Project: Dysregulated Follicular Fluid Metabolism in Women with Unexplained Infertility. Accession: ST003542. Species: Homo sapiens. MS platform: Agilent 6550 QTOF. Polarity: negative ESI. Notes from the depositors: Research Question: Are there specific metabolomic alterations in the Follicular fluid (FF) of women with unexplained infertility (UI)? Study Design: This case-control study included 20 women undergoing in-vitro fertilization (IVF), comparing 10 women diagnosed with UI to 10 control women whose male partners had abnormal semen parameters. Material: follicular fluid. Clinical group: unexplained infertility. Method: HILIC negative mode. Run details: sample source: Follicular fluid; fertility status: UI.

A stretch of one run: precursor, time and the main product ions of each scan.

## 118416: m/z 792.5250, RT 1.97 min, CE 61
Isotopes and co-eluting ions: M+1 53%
[168.0405:0.73]
[224.0655:0.04]
[255.2287:0.61]
[256.2327:0.09]
[279.2287:1.00]
[280.2325:0.17]
[281.2443:0.35]
[282.2482:0.09]

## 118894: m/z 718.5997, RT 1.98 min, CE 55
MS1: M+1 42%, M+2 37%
[100.0382:0.20]
[102.0519:0.14]
[112.8946:0.12]
[116.9928:0.13]
[118.0493:0.55]
[119.0406:0.14]
[130.0463:0.51]
[147.0421:0.10]
[150.9957:0.15]
[173.0585:0.10]
[174.9982:0.10]
[190.0580:0.11]
[204.9856:0.13]
[255.2274:0.82]
[259.2325:0.10]
[267.2265:0.28]
[303.2193:0.12]
[319.0128:0.12]
[326.9976:0.12]
[334.9825:0.12]
[335.3239:0.17]
[337.3439:1.00]
[338.3459:0.26]
[351.3554:0.12]
[365.3349:0.21]
[378.3668:0.24]
[379.3697:0.14]
[383.3476:0.30]
[383.9756:0.11]
[384.3533:0.13]
[385.0104:0.11]
[387.0111:0.12]
[425.3798:0.11]
[426.3931:0.14]
[435.9876:0.11]
[438.3887:0.12]

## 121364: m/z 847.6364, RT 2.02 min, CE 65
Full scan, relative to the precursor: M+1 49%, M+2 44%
[168.0401:1.00]
[169.0433:0.05]

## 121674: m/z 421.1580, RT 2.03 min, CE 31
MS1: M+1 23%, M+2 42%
[101.0096:0.52]
[115.9606:0.28]
[123.0242:0.54]
[123.0430:0.38]
[123.9954:0.53]
[137.0146:0.38]
[137.0554:0.28]
[141.0876:0.38]
[146.9793:0.33]
[150.0305:0.98]
[150.1204:0.32]
[167.0339:0.53]
[167.0746:0.43]
[169.0614:0.38]
[177.0539:1.00]
[188.0806:0.34]
[189.0512:0.28]
[191.0385:0.48]
[194.9768:0.69]
[195.0607:0.33]
[202.0598:0.29]
[204.9729:0.57]
[230.0100:0.50]
[245.0058:0.59]
[246.0205:0.43]
[248.0516:0.35]
[259.9953:0.28]
[267.0096:0.26]
[290.9810:0.56]
[314.9772:0.28]
[326.0664:0.31]
[337.3414:0.33]
[339.3372:0.29]
[341.2997:0.41]
[352.9714:0.54]
[383.3425:0.44]

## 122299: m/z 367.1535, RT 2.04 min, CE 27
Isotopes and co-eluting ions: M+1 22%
[108.9895:0.05]
[128.0357:0.04]
[130.0351:0.08]
[137.0229:0.08]
[149.0935:0.04]
[160.0138:0.12]
[162.0281:0.05]
[164.0329:0.10]
[165.0517:0.09]
[166.9862:0.06]
[169.0082:0.04]
[173.0457:0.08]
[177.0495:0.04]
[180.0246:0.04]
[182.9837:0.04]
[186.0367:0.05]
[192.9877:0.08]
[201.1109:0.10]
[210.0367:0.06]
[222.9938:0.09]
[227.1612:0.05]
[244.9796:0.04]
[255.1201:0.04]
[269.0307:0.05]
[275.1239:0.11]
[308.0143:0.05]
[309.0417:0.04]
[311.1326:0.04]
[311.1638:0.17]
[321.3117:0.04]
[323.3298:0.17]
[323.3622:0.04]
[324.3271:0.07]
[327.9806:0.10]
[346.9701:0.06]
[367.1529:1.00]

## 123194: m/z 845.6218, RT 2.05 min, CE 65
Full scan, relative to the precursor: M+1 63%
[168.0403:1.00]
[169.0426:0.04]
[283.2595:0.08]
[305.2442:0.05]

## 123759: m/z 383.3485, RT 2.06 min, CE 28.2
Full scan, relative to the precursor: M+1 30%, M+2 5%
[108.0211:0.04]
[150.0946:0.03]
[173.0141:0.03]
[175.0358:0.05]
[181.0843:0.04]
[195.0402:0.06]
[201.0160:0.04]
[209.0794:0.04]
[211.0424:0.05]
[216.9842:0.03]
[223.9825:0.03]
[226.1024:0.03]
[233.0504:0.04]
[239.0314:0.06]
[249.1490:0.03]
[267.0297:0.05]
[269.0433:0.05]
[295.0210:0.49]
[324.0575:0.03]
[325.1786:0.10]
[332.0480:0.03]
[334.3169:0.03]
[337.2711:0.04]
[337.3436:1.00]
[338.2882:0.04]
[338.3462:0.30]
[341.0609:0.03]
[351.1329:0.04]
[355.1224:0.04]
[383.3488:0.56]

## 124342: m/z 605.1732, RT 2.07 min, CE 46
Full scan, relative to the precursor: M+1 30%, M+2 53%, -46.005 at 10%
[112.9837:0.15]
[137.0225:0.21]
[145.0275:0.98]
[146.0283:0.14]
[150.0270:0.47]
[151.0365:0.22]
[161.0577:0.20]
[162.0299:0.91]
[163.0334:0.23]
[164.9665:0.15]
[164.9988:0.15]
[165.0519:1.00]
[175.0331:0.15]
[177.0513:0.88]
[179.0660:0.22]
[180.0370:0.22]
[181.0477:0.16]
[182.9934:0.13]
[195.0612:0.15]
[228.0598:0.18]
[251.0491:0.14]
[259.0895:0.15]
[270.0826:0.17]
[283.0233:0.31]
[284.0288:0.52]
[299.0448:0.19]
[299.0845:0.13]
[313.1056:0.21]
[326.0101:0.17]
[377.9948:0.12]
[392.4732:0.13]
[416.1235:0.13]
[421.9827:0.13]
[459.0709:0.16]
[463.1497:0.14]
[529.2146:0.22]

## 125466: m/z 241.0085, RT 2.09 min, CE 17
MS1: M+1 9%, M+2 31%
[106.0365:0.16]
[121.0475:0.17]
[124.0150:0.56]
[124.0405:0.13]
[125.0160:0.09]
[137.0572:0.13]
[142.9882:0.12]
[143.0422:0.15]
[150.0645:0.10]
[152.0158:0.09]
[161.0546:0.08]
[163.0345:0.27]
[163.0580:0.21]
[163.0713:0.11]
[169.0853:0.09]
[179.0100:0.18]
[181.1202:0.23]
[181.1473:0.21]
[183.0961:0.15]
[185.0556:0.11]
[187.0364:0.21]
[195.0399:0.16]
[197.0777:1.00]
[198.0534:0.13]
[198.0822:0.21]
[199.0376:0.24]
[201.1108:0.10]
[201.9808:0.09]
[207.0986:0.19]
[213.0510:0.27]
[224.0475:0.16]
[225.1083:0.52]
[225.1445:0.27]
[226.0243:0.27]
[226.0565:0.24]
[227.0173:0.12]

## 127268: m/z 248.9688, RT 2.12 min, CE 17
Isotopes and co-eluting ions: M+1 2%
[123.0419:0.01]
[137.0356:0.02]
[167.0330:0.01]
[178.9912:0.02]
[186.0153:0.02]
[189.0129:0.01]
[204.9509:0.01]
[248.9691:1.00]

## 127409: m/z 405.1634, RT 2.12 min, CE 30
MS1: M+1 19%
[110.0312:0.18]
[112.9841:0.36]
[116.0693:0.31]
[121.0277:0.34]
[135.0410:0.33]
[148.0128:0.31]
[150.0306:1.00]
[162.0236:0.16]
[163.0326:0.25]
[164.0588:0.37]
[165.0524:0.81]
[166.0506:0.21]
[175.0352:0.24]
[181.0502:0.27]
[187.0705:0.40]
[190.0147:0.40]
[191.0770:0.33]
[192.0313:0.16]
[195.0636:0.20]
[196.0321:0.43]
[196.0666:0.18]
[207.0599:0.18]
[208.1285:0.27]
[213.9955:0.45]
[232.9973:0.28]
[234.0348:0.21]
[240.0389:0.24]
[246.0911:0.28]
[276.0898:0.26]
[298.1159:0.37]
[309.0361:0.34]
[315.0820:0.35]
[323.3275:0.42]
[327.2999:0.17]
[335.9907:0.17]
[364.0583:0.25]

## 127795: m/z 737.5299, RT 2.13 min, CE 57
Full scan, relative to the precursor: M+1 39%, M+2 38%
[168.0403:1.00]
[169.0424:0.03]
[279.2287:0.03]
